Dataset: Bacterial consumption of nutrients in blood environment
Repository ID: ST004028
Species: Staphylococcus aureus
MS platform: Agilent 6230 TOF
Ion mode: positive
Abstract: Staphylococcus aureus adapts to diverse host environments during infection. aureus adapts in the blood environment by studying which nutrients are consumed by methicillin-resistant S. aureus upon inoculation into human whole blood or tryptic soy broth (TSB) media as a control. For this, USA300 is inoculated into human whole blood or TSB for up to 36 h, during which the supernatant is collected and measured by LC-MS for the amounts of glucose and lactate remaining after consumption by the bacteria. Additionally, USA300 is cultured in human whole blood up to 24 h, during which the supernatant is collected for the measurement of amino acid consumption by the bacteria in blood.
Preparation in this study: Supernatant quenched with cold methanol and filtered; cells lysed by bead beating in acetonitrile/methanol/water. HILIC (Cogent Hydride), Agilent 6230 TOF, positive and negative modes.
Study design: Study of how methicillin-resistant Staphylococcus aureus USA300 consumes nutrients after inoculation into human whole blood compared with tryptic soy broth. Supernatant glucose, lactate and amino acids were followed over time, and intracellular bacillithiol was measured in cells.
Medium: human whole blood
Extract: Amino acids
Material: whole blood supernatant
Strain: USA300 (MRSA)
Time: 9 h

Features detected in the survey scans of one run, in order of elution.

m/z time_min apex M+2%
111.053 10.03 9.5e3 -
263.022 10.03 7.8e3 -
338.932 10.03 7.3e3 -
316.949 10.03 7.1e3 -
520.346 10.06 8.4e3 -
429.312 10.08 9.5e3 -
585.272 10.08 7.2e3 -
458.381 10.11 7.9e3 -
490.227 10.11 7.8e3 -
258.153 10.16 2.2e4 -
322.194 10.18 8.3e3 -
147.098 10.21 2.0e4 -
487.363 10.25 8.8e3 -
147.101 10.26 2.3e4 -
61.048 10.28 1.0e4 -
148.130 10.28 8.3e3 -
429.317 10.30 1.0e4 -
84.914 10.31 8.4e3 -
261.142 10.31 7.1e3 -
207.211 10.35 1.3e4 -
355.281 10.36 7.7e3 -
136.120 10.38 6.8e3 -
482.410 10.40 9.1e3 -
295.218 10.40 9.0e3 -
166.099 10.40 6.8e3 -
242.044 10.41 2.6e4 -
322.957 10.41 1.2e4 -
321.203 10.41 7.4e3 -
338.931 10.41 6.8e3 -
263.019 10.43 1.5e4 -
285.001 10.43 1.3e4 -
278.993 10.43 1.2e4 -
243.187 10.43 7.5e3 -
300.974 10.45 1.8e4 -
526.435 10.45 7.8e3 -
141.109 10.48 1.7e4 -
273.171 10.50 7.3e3 -
255.056 10.51 2.8e4 -
123.020 10.51 2.5e4 -
78.096 10.51 2.3e4 -
152.123 10.51 2.0e4 -
157.056 10.51 1.0e4 -
148.133 10.53 9.4e3 -
214.135 10.53 7.4e3 -
58.070 10.56 3.1e4 -
144.989 10.56 3.1e4 -
131.120 10.56 1.8e4 -
82.995 10.56 7.7e3 -
384.158 10.58 1.6e4 -
61.044 10.58 1.4e4 -
96.925 10.58 8.9e3 -
370.083 10.60 7.1e3 -
140.037 10.61 3.0e4 -
197.125 10.61 2.8e4 -
179.102 10.61 2.5e4 -
149.025 10.61 2.4e4 -
186.230 10.61 2.3e4 -
120.114 10.61 1.9e4 -
146.987 10.61 1.6e4 -
190.920 10.61 1.4e4 -
262.189 10.61 1.4e4 -
258.908 10.61 1.4e4 -
55.034 10.61 1.2e4 -
57.025 10.61 1.1e4 -
127.022 10.61 8.7e3 -
111.048 10.63 1.4e4 -
266.161 10.65 6.7e3 -
427.103 10.68 1.3e4 -
298.135 10.70 3.3e4 -
214.057 10.70 1.8e4 -
315.152 10.71 1.5e4 -
277.143 10.75 1.5e4 -
144.985 10.76 3.5e4 -
355.286 10.76 1.0e4 -
304.088 10.76 1.0e4 -
172.192 10.76 7.4e3 -
497.260 10.76 7.1e3 -
122.930 10.78 3.1e4 -
114.098 10.78 1.0e4 -
116.119 10.81 2.3e4 -
293.177 10.81 7.9e3 -
229.135 10.81 7.1e3 -
152.076 10.83 3.5e4 -
140.037 10.83 3.2e4 -
165.000 10.83 2.6e4 -
123.020 10.83 2.6e4 -
179.103 10.83 2.4e4 -
108.048 10.83 2.4e4 -
69.050 10.83 2.0e4 -
57.025 10.83 1.5e4 -
190.921 10.83 1.4e4 -
109.083 10.83 1.3e4 -
165.113 10.83 1.1e4 -
224.089 10.83 7.9e3 -
229.140 10.83 7.1e3 -
596.402 10.85 2.0e4 -
311.139 10.85 8.9e3 -
135.119 10.85 8.2e3 -
604.391 10.85 7.7e3 -
273.173 10.85 7.5e3 -
